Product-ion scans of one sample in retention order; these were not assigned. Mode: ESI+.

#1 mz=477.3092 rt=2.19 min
89.0612 35
133.0876 100
167.0402 20
167.0717 15
170.0607 24
177.1097 16
178.0601 16
181.0510 14
183.0555 16
185.0820 29
186.0829 18
194.0553 32
198.0848 14
208.0706 15
209.0814 32
210.0892 15
221.0817 16
249.0533 14
251.1249 33
263.0898 24
277.1094 15
305.0744 15

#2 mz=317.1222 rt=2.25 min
135.0435 18
139.0760 20
152.0493 17
153.0561 15
161.0968 17
166.0641 26
167.0689 57
169.0510 17
178.0613 64
179.0340 23
180.0851 17
182.0571 80
183.0611 21
192.0774 15
194.0568 100
195.0588 21
196.0684 15
197.0819 46
204.0751 21
209.0782 26
219.0597 18
233.0532 15

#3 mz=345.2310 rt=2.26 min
87.0436 5
89.0604 100
90.0633 12
125.0596 12
127.0391 4
133.0855 75
134.0887 10
139.0424 4
153.0539 39
154.0602 12
161.0651 5
170.0577 5
177.1125 28
183.0789 10
185.0808 35
186.0842 4
221.1394 6
239.1492 7
251.0843 4
283.1747 8
327.1979 16
328.2040 4

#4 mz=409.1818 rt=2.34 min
121.0393 8
122.0729 7
136.0642 9
161.0967 6
185.0625 12
209.0810 6
227.1038 9
231.0250 6
233.0757 7
235.1386 8
245.0611 7
252.1232 7
255.1235 7
264.1102 6
276.1323 6
278.1625 40
279.1600 16
284.1780 6
321.1234 9
325.1327 6
391.1586 7
409.1820 100

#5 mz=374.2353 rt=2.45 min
87.0363 7
89.0610 100
90.0631 39
133.0862 61
134.0895 38
144.0639 11
149.0080 10
150.0941 8
151.0839 8
158.1206 8
176.1566 11
177.1132 9
178.1158 15
192.0989 8
205.0623 8
205.0944 28
206.0930 11
207.9842 8
229.0017 8
284.1774 7
372.2302 5

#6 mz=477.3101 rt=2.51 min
87.0457 8
89.0609 43
107.0506 7
133.0860 100
134.0913 11
145.0984 7
175.0975 8
177.1135 22
178.1151 4
181.0480 6
221.1396 10
239.1476 6
249.1209 5
251.0623 5
265.1607 5
283.1741 5
309.1877 5
327.1967 7
371.2271 9
415.2503 8
459.2764 13
460.2826 9

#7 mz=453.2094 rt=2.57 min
107.0540 5
131.0875 5
140.0551 4
146.9972 5
152.0622 5
181.0466 5
181.2010 5
189.0432 6
205.0896 9
216.9857 4
227.1024 21
228.0656 4
239.0578 5
249.0674 4
249.1172 40
250.0725 6
310.1563 7
316.1649 5
320.1702 5
331.0996 5
451.2065 8
453.2091 100

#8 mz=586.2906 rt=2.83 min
124.0455 10
145.0936 10
167.0690 29
173.0647 10
181.0480 12
189.1022 9
223.1094 9
233.1308 13
267.1566 11
271.1360 11
273.1158 9
293.1421 28
300.1447 9
307.1544 11
315.1592 10
323.1461 11
356.1517 11
401.1675 10
524.1925 9
553.8635 9
555.1578 10
586.2908 100

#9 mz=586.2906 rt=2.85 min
133.0855 8
151.0343 5
161.0539 5
167.0719 6
170.0650 5
177.0485 5
181.0496 8
192.0906 5
239.0700 5
240.1242 5
244.0656 5
261.1002 6
268.1525 5
271.1295 14
282.0573 5
293.1445 18
294.1414 7
315.1564 8
315.6601 7
321.1175 5
337.1060 5
586.2910 100

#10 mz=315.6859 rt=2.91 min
133.0833 16
139.0520 18
145.0177 50
152.0583 18
161.0638 21
163.0276 50
174.0743 22
181.0412 32
183.0802 34
189.0422 39
196.0890 26
207.0541 74
218.1001 28
225.0632 22
227.1010 19
233.0691 87
234.0716 18
251.0810 95
262.1224 17
277.0955 100
293.1437 54
295.1049 17

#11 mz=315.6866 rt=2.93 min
89.0600 16
100.9915 17
137.0092 13
139.0517 22
145.0174 55
161.0650 36
163.0282 45
174.0730 45
181.0379 47
183.0794 24
189.0438 51
196.0855 29
207.0537 99
218.0974 15
225.0639 27
233.0693 84
240.1110 14
249.1157 39
251.0792 100
271.1291 15
277.0959 81
293.1425 54

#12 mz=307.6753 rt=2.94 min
89.0605 100
95.0841 33
98.9748 35
116.9896 33
119.0840 38
132.0607 37
133.0880 80
135.0479 40
135.0641 37
140.0694 46
144.0689 40
151.0841 35
154.0951 44
171.0405 35
177.0924 34
177.1282 38
181.0520 61
182.0547 34
189.1298 41
192.9582 41
195.0555 41
277.1120 34

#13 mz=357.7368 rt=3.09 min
89.0599 88
90.0635 39
97.0649 52
109.0641 44
133.0865 100
137.0574 39
147.1156 41
158.0631 41
161.0647 56
163.0873 48
165.0514 49
165.0942 50
181.0512 48
183.0728 61
189.0927 42
205.0485 77
207.0570 94
233.0687 43
251.0794 60
277.0957 45
315.1640 56
337.1700 70

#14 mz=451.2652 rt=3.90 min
95.0539 11
109.0672 12
151.0748 10
157.0557 9
175.0114 8
197.1328 7
221.1564 10
222.1971 8
223.0923 10
224.0712 7
251.1591 7
263.1239 8
277.1383 14
288.1637 7
309.1337 13
309.1634 8
321.1166 9
335.1830 16
433.2219 8
435.2746 9
449.2515 50
451.2654 100

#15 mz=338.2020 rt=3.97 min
93.0724 52
94.0644 64
97.0290 66
97.0623 49
107.0507 100
130.0672 46
137.0594 54
151.1354 49
154.0727 51
163.1102 56
167.0479 69
167.0766 41
168.0042 49
205.0472 56
211.0576 64
214.0943 51
215.0540 57
249.1494 80
251.1051 41
286.1829 51
319.1852 79
336.1970 61

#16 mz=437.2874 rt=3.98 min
99.0441 8
111.0821 7
133.0994 8
155.1077 9
157.1032 7
159.1014 7
165.1000 7
174.1511 6
177.1252 6
184.0835 8
197.1329 6
220.0976 6
296.2417 8
314.0369 7
321.1615 8
335.1862 8
377.2276 12
391.2004 7
417.2629 15
419.2739 31
435.2735 97
437.2862 100

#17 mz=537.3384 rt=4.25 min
91.0554 8
123.0825 18
127.1142 9
165.0922 12
177.0543 13
181.1204 11
193.0882 9
193.1172 8
237.1760 8
321.1564 8
336.1907 10
342.1700 10
355.1157 9
379.2094 8
393.1860 8
402.2288 9
419.2421 17
421.2545 8
517.3058 12
535.2465 8
535.3206 71
537.3384 100

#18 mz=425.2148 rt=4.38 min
99.0450 11
101.0639 10
121.1025 14
123.0806 10
125.0593 9
145.1011 20
147.0455 9
148.0397 10
151.1113 14
161.1374 10
169.1236 11
180.1089 10
189.0830 9
193.0524 12
193.0994 11
205.0486 31
273.1128 11
279.1717 10
405.2282 11
423.2316 15
423.2667 18
425.2159 100

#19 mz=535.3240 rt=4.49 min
99.0401 10
107.0812 12
135.0478 12
171.1055 11
189.1117 12
191.1086 13
209.1158 11
221.1548 11
249.1478 14
252.8546 10
263.0959 12
267.1549 14
291.1603 12
333.2031 10
379.2080 13
391.2168 14
419.2396 11
459.2364 12
473.2540 13
517.3038 23
533.3080 70
535.3199 100

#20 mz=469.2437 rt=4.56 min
109.0869 8
121.0996 12
133.1016 8
137.0617 8
141.0514 8
154.0529 8
155.1022 8
159.1214 13
175.1089 12
185.1359 8
187.1480 9
195.0636 10
209.0742 9
249.0909 9
296.2588 8
305.1299 8
326.0926 8
363.1063 8
423.2781 10
449.2557 9
467.2795 10
469.2388 100

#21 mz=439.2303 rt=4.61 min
99.0420 9
107.0874 16
117.0928 10
135.0757 11
136.0841 11
137.0988 10
139.1105 12
151.0324 9
152.1062 10
154.0922 9
158.1079 12
177.0563 10
215.0653 10
221.1532 14
245.1515 12
246.1466 10
259.1760 10
351.2172 9
419.2407 10
436.2740 24
437.2467 23
439.2305 100

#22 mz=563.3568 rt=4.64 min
139.0799 25
149.0630 27
167.0709 30
177.1128 32
217.0831 31
221.1235 25
251.1251 48
265.1393 31
321.2033 29
335.1714 36
337.1791 30
363.2225 24
377.2227 27
403.2343 30
447.2704 37
461.2503 25
481.2477 32
505.3167 29
517.3162 28
547.3790 36
561.3057 95
561.3395 100

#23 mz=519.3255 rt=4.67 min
77.0399 8
95.0501 11
109.0640 10
109.1056 8
123.0431 13
157.0915 8
166.0635 9
191.1132 9
196.0913 8
221.1090 8
221.1594 10
227.1291 9
233.1156 11
292.1912 9
319.1854 14
334.1795 8
335.1704 9
455.2567 8
475.2988 8
503.3195 10
517.3075 20
519.3269 100

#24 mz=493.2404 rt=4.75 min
97.0997 7
109.0642 13
114.0935 9
121.0660 8
125.0931 10
129.0640 8
135.0777 8
149.0997 8
161.0668 8
165.0797 9
165.0976 8
181.1288 7
203.1053 8
225.0414 7
238.1137 7
243.0744 8
285.2002 8
291.1228 8
393.2341 9
433.2766 9
491.2859 14
493.2416 100

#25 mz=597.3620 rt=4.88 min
111.0803 7
133.0863 6
149.0981 8
189.1258 7
191.1535 6
193.1208 6
197.0778 7
209.1146 6
227.1225 7
259.1475 5
267.1563 6
293.1688 6
353.2238 6
381.1864 6
409.1799 15
409.2563 6
423.1990 9
437.2222 7
521.2878 6
579.3435 9
595.3414 22
597.3605 100

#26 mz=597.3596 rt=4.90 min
99.0461 8
107.0870 14
129.0910 8
133.0885 10
167.1042 10
183.0608 8
191.0991 8
193.1233 9
209.0771 9
211.1488 11
227.1012 9
245.1429 9
293.1710 13
337.2007 10
393.2223 12
409.1899 9
437.2107 9
439.2348 9
519.2980 8
594.3362 9
595.3476 29
597.3569 100

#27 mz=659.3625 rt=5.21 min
89.0636 17
97.1031 20
125.0973 19
133.0879 17
143.1058 21
151.0374 15
163.1118 17
177.1124 21
189.1112 36
191.1088 15
227.1277 100
245.1375 25
246.1430 14
343.1876 17
353.1683 15
361.1976 25
381.2130 14
415.2287 23
453.2506 31
471.2594 39
472.2624 17
529.3113 14

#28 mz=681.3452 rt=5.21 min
89.0594 12
124.0835 9
125.0971 12
133.0868 20
177.1105 11
189.1089 11
190.1140 9
211.0950 9
227.1267 11
229.1310 11
245.1931 9
267.1176 15
288.2549 8
437.2151 12
438.2167 11
439.2178 9
493.2397 17
494.2383 11
679.3578 13
679.4089 15
679.4592 17
681.3440 100

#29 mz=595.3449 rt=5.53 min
97.1035 12
123.0497 9
133.0846 22
163.1050 14
167.1070 12
209.1205 17
211.0965 10
213.1163 10
227.1307 18
239.1440 10
251.1285 12
253.1476 13
265.1413 13
279.1558 10
279.2450 10
333.2316 12
407.2369 23
409.2172 13
435.2303 11
559.3181 14
593.3461 21
595.3425 100

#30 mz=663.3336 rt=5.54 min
109.0778 4
125.0957 8
133.0851 10
163.1082 6
183.1099 6
184.0726 10
189.1121 7
211.0956 5
217.0809 5
227.1270 10
228.1322 5
231.0985 6
243.1699 4
249.1117 18
437.2115 24
438.2228 5
475.2298 29
476.2314 11
477.2367 5
661.3564 9
661.4108 5
663.3343 100

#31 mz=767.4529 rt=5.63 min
133.0873 19
177.1113 19
189.1084 16
207.0947 10
209.1190 12
211.0874 15
227.1290 14
245.1383 13
251.1377 13
265.1475 11
283.0201 15
283.1507 11
315.1870 10
380.2122 11
577.3395 18
578.3277 12
579.3450 16
582.3491 10
607.3458 10
764.4479 19
765.4327 46
767.4474 100

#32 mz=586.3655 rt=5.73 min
109.0625 15
119.0785 11
125.0963 20
133.0871 31
141.0892 14
151.1108 16
153.0910 13
177.1105 16
189.1100 14
203.1050 12
211.0976 15
213.1075 15
215.1180 10
227.1281 41
256.1362 10
272.2228 20
292.1890 10
294.2030 17
316.1872 100
317.1878 11
363.1896 11
551.3189 12

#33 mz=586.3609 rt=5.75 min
133.0897 13
144.0782 11
147.1203 14
153.0893 14
155.1101 12
219.1412 11
221.1145 11
227.1251 30
258.2799 34
259.2822 17
269.1337 12
290.2085 16
294.2013 100
295.2033 33
312.1928 78
313.1956 34
316.1854 97
317.1910 26
319.2270 15
383.2062 11
399.2358 17
579.3328 11

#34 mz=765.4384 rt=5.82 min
125.1008 8
133.0808 9
177.1101 20
190.1162 8
249.1576 7
258.2805 11
283.0168 11
361.1964 9
362.2318 7
415.2328 10
421.2183 7
437.2159 15
463.2773 8
493.3231 8
563.3051 8
569.3292 7
577.3336 17
579.3479 8
593.3592 7
665.3617 7
763.4117 32
765.4363 100

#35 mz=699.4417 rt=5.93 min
89.0597 8
117.0930 5
133.0861 8
135.0826 5
147.1005 6
151.1155 5
177.1133 11
221.1391 5
227.1300 6
278.1613 5
401.2459 4
410.2191 5
429.2628 4
438.2525 5
487.3180 4
511.3358 5
541.3098 5
605.4225 12
681.4270 5
696.4205 5
697.4159 7
699.4442 100

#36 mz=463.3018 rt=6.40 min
89.0596 9
107.0849 12
131.0852 9
149.0810 10
155.0704 11
166.9474 8
189.1268 8
209.1832 8
233.0882 10
237.1862 8
260.0651 8
270.1847 8
304.1983 9
308.2303 9
322.2167 8
337.2079 9
365.2420 8
369.2922 12
389.3298 9
449.3611 8
461.2925 12
463.2995 100

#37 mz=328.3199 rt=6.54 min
104.0707 23
109.0349 7
130.0676 7
184.2057 9
186.2216 30
187.2272 9
197.0796 7
227.0200 7
312.1898 6
326.3235 5
326.3764 100
328.3186 79

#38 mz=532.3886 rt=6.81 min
93.0340 4
106.0796 4
121.0280 4
126.0277 5
161.1359 4
183.1740 4
197.0854 4
207.1008 4
209.1206 4
231.1711 4
235.1253 8
261.1469 5
311.2935 11
312.3020 9
339.1947 5
339.2554 5
355.2309 6
493.2928 5
512.3434 4
529.2733 6
530.3525 5
532.3881 100

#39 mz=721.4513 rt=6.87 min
89.0626 31
95.0854 12
117.0931 16
133.0856 29
177.1130 26
184.0727 40
190.1199 19
193.1214 13
199.0945 14
211.0918 21
233.1789 18
253.1686 16
355.2830 13
357.2402 16
392.2122 14
399.2459 13
447.3043 15
533.3329 26
535.2930 16
718.4296 19
719.4319 45
721.4527 100

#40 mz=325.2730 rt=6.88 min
81.0680 8
83.0487 4
84.0790 4
93.0647 4
95.0829 9
99.9121 5
124.0835 5
131.0989 4
137.0337 5
151.1476 5
155.1473 5
167.1405 5
179.1028 7
181.1608 8
184.2080 9
185.2077 5
186.1236 5
186.2218 100
187.1492 5
187.2254 14
191.1479 8
284.1689 5

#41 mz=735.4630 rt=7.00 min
89.0625 12
117.0907 12
133.0864 23
168.1077 10
177.1112 28
191.1317 13
297.1375 11
313.1938 17
339.6852 10
391.2085 11
423.2831 11
489.3077 13
491.3009 11
545.3519 12
547.3517 21
699.4077 10
717.3876 11
717.4603 11
718.4684 11
732.4602 14
733.4518 48
735.4657 100

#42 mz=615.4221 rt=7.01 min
95.0882 13
101.0260 9
105.0689 13
119.0514 13
119.0861 11
123.0808 10
133.0851 15
175.1191 9
176.1502 9
203.0498 8
211.1569 9
318.1797 10
321.2367 11
397.3836 9
415.2336 10
431.2478 9
433.2474 12
612.2878 24
612.8083 10
613.2987 9
613.4088 10
615.4208 100

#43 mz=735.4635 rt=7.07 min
89.0575 8
131.0670 7
133.0851 17
191.1245 7
193.1201 8
211.0962 10
227.1282 14
235.1573 8
249.1727 6
327.1957 8
411.3106 11
437.2197 14
507.3614 7
547.2752 6
547.3583 22
548.3652 10
694.2235 8
717.4496 22
718.4496 11
732.4229 10
733.4498 28
735.4627 100

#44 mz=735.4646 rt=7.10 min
117.0936 17
133.0871 17
162.1097 9
175.1337 10
177.1131 19
184.0727 11
189.1153 10
193.1231 11
211.0922 10
227.0983 12
227.1252 22
239.1431 10
249.1135 10
437.2130 20
547.3539 21
548.3552 12
573.2985 10
717.4478 24
732.4371 15
733.3837 10
733.4547 44
735.4657 100

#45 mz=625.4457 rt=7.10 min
87.0455 10
109.0662 11
121.0644 10
137.1341 9
147.1193 15
201.1251 10
227.1814 14
263.1252 10
309.2698 9
395.3624 12
409.3450 10
419.3332 14
437.3402 11
438.3418 17
475.9775 9
477.9903 12
539.9998 11
558.0222 8
622.0286 100
623.0286 35
623.4271 10
625.4523 13

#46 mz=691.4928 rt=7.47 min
133.0862 11
149.1364 6
166.0868 4
175.1004 5
177.1113 5
184.0698 9
189.1116 5
199.0991 4
211.1272 4
215.1586 4
225.1319 4
227.1303 7
233.1725 6
277.2172 4
291.1898 4
313.2712 7
331.2123 4
337.1865 4
514.4567 4
547.3409 4
689.4601 12
691.4945 100

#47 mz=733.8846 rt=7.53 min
89.0616 32
119.0529 29
133.0853 100
134.0904 31
147.0479 17
163.0782 27
177.1142 37
189.1102 18
199.0940 16
207.1051 37
208.1039 14
221.1360 17
225.0455 15
239.0936 18
355.0721 16
357.0689 15
423.3075 15
435.2382 16
503.3669 14
547.3554 18
725.4111 15
731.4604 30

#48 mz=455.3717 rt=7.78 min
95.0838 7
107.0686 6
109.1026 9
133.1013 6
137.1346 6
149.1006 6
177.1292 7
185.1300 9
191.1832 6
217.1577 6
251.0472 6
327.0779 100
328.0829 29
329.0877 9
345.0944 6
369.1230 64
370.1275 24
371.1342 8
395.3284 6
411.1685 19
412.1697 12
455.3657 9

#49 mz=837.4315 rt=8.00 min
89.0594 90
115.0769 46
117.0891 31
119.0498 50
121.1003 44
133.0866 100
145.0690 40
147.0468 57
147.0653 31
163.0803 60
171.0768 38
177.1111 54
184.0704 44
189.0957 55
207.1070 59
221.1431 40
227.1248 32
251.1359 32
359.0265 46
833.5640 40
835.5532 44
837.4284 49

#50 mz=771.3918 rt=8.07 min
89.0615 41
117.0912 16
119.0528 35
129.0935 16
133.0853 100
134.0899 16
145.0698 28
147.0502 22
159.1027 19
163.0779 21
175.1320 27
177.1116 57
189.0953 19
207.1053 37
221.1384 16
225.0451 17
227.1231 20
231.1380 18
239.0955 23
283.1748 21
359.0236 22
769.5004 20

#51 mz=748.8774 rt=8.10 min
89.0606 33
119.0553 16
131.0716 20
133.0861 100
134.0928 18
147.0471 26
159.1027 18
163.0765 36
175.1310 23
177.1119 39
189.0953 18
191.1242 15
221.1353 19
228.1305 15
239.0941 17
249.1098 15
359.0253 32
360.0203 20
429.2872 16
745.5018 18
746.5242 21
746.5715 18

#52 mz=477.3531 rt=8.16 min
95.0851 7
109.0612 5
121.1026 6
125.0973 5
137.1015 5
150.1066 5
159.1191 5
165.1257 6
171.1421 6
185.1363 5
201.1602 6
207.2099 6
221.1140 5
228.1410 6
249.1572 6
313.2471 6
347.2917 6
395.2586 6
441.3851 6
461.3387 6
474.3057 6
477.3546 100

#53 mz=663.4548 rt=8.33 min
89.0612 9
109.0995 6
111.0803 6
184.0741 9
211.0875 6
291.1538 6
383.1412 10
384.1525 6
407.2044 11
439.2036 23
440.2092 10
495.2658 100
496.2690 42
551.3282 40
552.3322 22
607.3875 19
608.3896 8
660.4622 6
660.4799 6
660.4999 6
661.4599 19
663.4481 53

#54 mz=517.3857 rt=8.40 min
109.0601 2
119.0861 2
149.0958 2
175.1134 2
181.1568 3
184.8870 2
194.1222 2
196.0916 2
233.1859 2
235.1291 7
261.1463 100
261.1935 3
262.1493 18
263.1547 3
267.1886 2
273.0241 2
276.1611 3
361.2722 3
514.4148 4
515.3689 6
515.4538 2
517.3848 34

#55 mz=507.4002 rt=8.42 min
87.0466 5
99.0779 6
107.0851 5
121.1044 5
133.1013 5
139.0766 5
141.1250 5
149.0958 9
153.1049 4
200.1645 5
203.0770 5
223.0473 5
223.0916 7
223.1308 100
224.1332 8
267.1560 6
292.2657 5
295.1805 5
477.3593 5
505.3384 8
505.3858 18
507.4019 13

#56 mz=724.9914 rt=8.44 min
87.0449 100
89.0612 59
99.0818 48
115.0777 55
117.0906 76
133.0844 66
173.0979 41
175.1322 56
177.0918 48
177.1113 48
227.1306 49
233.1771 50
283.1712 34
401.2278 32
417.2423 49
543.3389 34
546.3645 33
650.1874 36
704.4645 36
707.5833 40
721.5063 48
722.5112 35

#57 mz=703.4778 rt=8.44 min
117.0923 10
123.0830 11
133.0844 19
175.0933 12
175.1342 11
177.1151 12
189.1134 10
243.1201 13
249.1089 22
257.1328 11
301.1774 10
353.2348 10
417.2284 11
418.2336 13
419.2393 14
447.2366 10
682.4262 11
700.4315 12
700.4743 16
701.3785 11
701.4946 52
703.4763 100

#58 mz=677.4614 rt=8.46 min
109.1025 9
117.0899 5
125.0985 5
133.0840 6
195.1009 7
211.0922 11
227.1328 6
295.1566 5
317.1730 6
361.2388 5
399.2331 6
419.2346 8
421.2199 12
437.0822 6
489.3526 7
500.2784 5
505.3499 15
506.3441 7
551.3107 5
674.4836 8
675.4751 29
677.4621 100

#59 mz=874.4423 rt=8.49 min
87.0455 15
89.0600 36
119.0514 29
133.0854 100
145.0690 13
147.0468 33
159.1015 15
163.0778 24
177.1107 35
189.0952 27
205.1225 13
207.1043 28
233.1171 24
251.1342 19
299.0628 24
359.0210 15
429.0964 16
451.3481 13
871.5533 17
871.5936 19
871.6802 14
874.4392 15

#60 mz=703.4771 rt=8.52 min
89.0610 12
117.0933 14
125.0980 11
133.0857 28
149.0593 10
177.1105 20
189.1107 11
227.1252 12
228.1306 10
245.1364 10
417.2220 26
418.2273 12
419.2372 17
420.2442 12
421.2238 19
445.2521 14
447.2725 16
515.3641 21
531.3671 15
700.4920 11
701.4900 54
703.4797 100

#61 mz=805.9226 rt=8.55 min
89.0604 50
115.0756 25
117.0948 23
119.0528 100
131.0695 19
133.0861 73
145.0685 33
147.0482 70
159.1028 21
163.0783 50
177.1127 52
189.0930 36
207.1046 45
208.1076 24
225.0431 18
239.0973 28
251.1300 37
283.1782 21
299.0634 22
300.0619 18
802.5536 19
803.5580 40

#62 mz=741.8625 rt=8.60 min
89.0599 74
115.0753 27
117.0905 30
119.0535 59
133.0857 100
145.0678 25
147.0475 60
149.0432 25
163.0808 33
167.0535 64
177.1106 43
195.0547 23
199.0943 23
207.1048 70
221.1371 25
227.1272 25
233.1206 23
239.0940 45
251.1284 25
299.0610 26
487.3166 28
739.5256 25

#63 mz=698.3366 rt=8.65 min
89.0617 60
117.0914 47
119.0552 57
133.0857 48
147.0465 66
163.0798 40
177.1121 86
205.1275 43
207.1027 84
221.1364 49
225.0435 44
227.1283 88
251.1287 64
261.1526 43
262.2512 66
329.1662 43
360.2231 45
399.2375 43
417.2270 100
419.2387 54
445.2613 40
695.4998 54

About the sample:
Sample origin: Homo sapiens
Acquired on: maXis
Time: lab visit
Extract: methanol 100%
Material: hand skin swab
Clinical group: transplant recipients, chronic illness
Method: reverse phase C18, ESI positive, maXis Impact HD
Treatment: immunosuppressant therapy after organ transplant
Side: Right
Project: ImmunosuppressantStudy Skin mzXML PUBLIC
